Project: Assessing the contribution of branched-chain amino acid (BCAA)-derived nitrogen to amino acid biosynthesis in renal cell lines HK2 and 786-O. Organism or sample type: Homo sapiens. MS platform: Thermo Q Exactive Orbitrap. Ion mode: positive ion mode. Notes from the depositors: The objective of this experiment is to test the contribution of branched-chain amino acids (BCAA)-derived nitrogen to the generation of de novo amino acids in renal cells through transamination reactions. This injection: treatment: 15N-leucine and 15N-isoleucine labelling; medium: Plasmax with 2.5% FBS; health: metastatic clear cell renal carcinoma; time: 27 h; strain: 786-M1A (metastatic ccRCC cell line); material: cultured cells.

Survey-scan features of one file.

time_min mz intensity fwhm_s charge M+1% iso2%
3.03 247.226 8.7e4 28 - - -
3.06 114.066 4.3e5 6 - - -
3.06 165.075 4.0e5 17 - - -
3.06 144.927 1.2e5 43 - - -
3.06 230.138 1.2e5 12 - - -
3.06 302.146 8.7e4 25 - - -
3.06 227.084 8.5e4 14 - - -
3.06 116.107 8.4e4 44 - - -
3.08 276.179 6.6e5 14 1 16 -
3.08 198.087 4.0e5 18 - - -
3.08 348.325 3.2e5 27 1 31 -
3.08 267.076 2.5e5 14 - - -
3.08 105.953 1.3e5 74 - - -
3.08 146.081 1.2e5 22 - - -
3.08 200.091 1.1e5 19 - - -
3.08 212.105 9.0e4 21 - - -
3.10 98.984 5.6e5 15 - - -
3.10 187.057 3.4e5 19 - - -
3.10 147.065 8.6e4 12 - - -
3.12 269.100 7.8e5 13 - - -
3.12 182.102 3.8e5 18 - - -
3.12 101.115 1.2e5 30 - - -
3.14 88.075 6.3e5 22 - - -
3.18 309.202 2.8e5 41 - - -
3.21 144.065 1.3e5 22 - - -
3.21 316.187 1.1e5 25 - - -
3.23 112.050 1.3e5 22 - - -
3.23 169.033 1.2e5 10 - - -
3.23 212.084 1.1e5 31 - - -
3.23 419.314 9.4e4 33 - - -
3.25 193.094 9.3e4 23 - - -
3.27 136.061 1.0e6 6 1 6 -
3.27 162.075 2.9e5 24 - - -
3.27 345.086 2.9e5 18 1 25 -
3.27 281.294 1.5e5 22 - - -
3.27 189.123 1.0e5 22 - - -
3.27 348.989 8.4e4 30 - - -
3.29 234.917 3.6e5 52 - - -
3.29 137.058 2.9e5 11 - - -
3.29 260.148 2.9e5 18 - - -
3.29 226.068 1.0e5 6 - - -
3.31 274.909 1.9e5 31 - - -
3.31 138.055 1.2e5 13 - - -
3.33 136.061 1.0e6 8 - - -
3.33 115.063 6.4e5 5 - - -
3.33 126.066 1.4e5 12 - - -
3.33 114.032 1.1e5 11 - - -
3.33 202.921 1.0e5 32 - - -
3.33 318.899 8.6e4 33 - - -
3.33 186.075 8.5e4 10 - - -
3.35 155.106 1.1e5 39 - - -
3.35 96.044 1.0e5 10 - - -
3.35 218.122 1.0e5 14 - - -
3.38 114.053 5.9e5 14 - - -
3.38 141.065 3.0e5 20 - - -
3.38 219.136 2.1e5 14 - - -
3.38 218.172 1.6e5 14 - - -
3.38 289.046 1.2e5 10 - - -
3.38 218.105 1.1e5 14 - - -
3.38 218.049 8.8e4 11 - - -
3.40 100.112 9.2e5 10 - - -
3.40 114.061 6.8e5 8 - - -
3.40 114.074 2.2e5 10 - - -
3.40 129.102 1.1e5 15 - - -
3.40 151.111 9.7e4 52 - - -
3.40 261.241 9.2e4 48 - - -
3.42 152.022 4.1e5 15 - - -
3.42 440.065 2.2e5 14 - - -
3.42 86.071 1.9e5 13 - - -
3.42 333.176 1.5e5 14 - - -
3.42 242.151 9.2e4 19 - - -
3.44 177.074 6.3e5 17 - - -
3.44 352.197 3.6e5 14 - - -
3.44 228.122 3.2e5 12 - - -
3.44 137.051 3.0e5 15 - - -
3.44 217.014 2.0e5 12 - - -
3.44 442.062 1.6e5 15 - - -
3.44 158.117 1.2e5 10 - - -
3.44 200.200 1.2e5 6 - - -
3.44 85.027 1.2e5 22 - - -
3.44 137.045 1.1e5 17 - - -
3.46 468.388 2.1e5 204 - - -
3.46 155.092 2.1e5 12 - - -
3.46 307.142 1.1e5 8 - - -
3.46 219.012 1.0e5 10 - - -
3.46 527.433 9.6e4 40 - - -
3.46 158.030 8.5e4 10 - - -
3.48 114.050 2.0e5 11 - - -
3.50 141.113 1.2e6 28 - - -
3.50 229.154 4.5e5 18 - - -
3.50 114.077 4.2e5 8 - - -
3.50 137.068 1.0e5 9 - - -
3.50 306.253 1.0e5 45 - - -
3.52 88.075 5.8e5 23 - - -
3.52 325.153 3.8e5 21 1 12 -
3.52 114.075 2.1e5 15 - - -
3.52 144.138 1.2e5 26 - - -
3.52 147.114 1.1e5 10 - - -
3.52 208.063 1.0e5 8 - - -
3.52 122.060 8.8e4 26 - - -
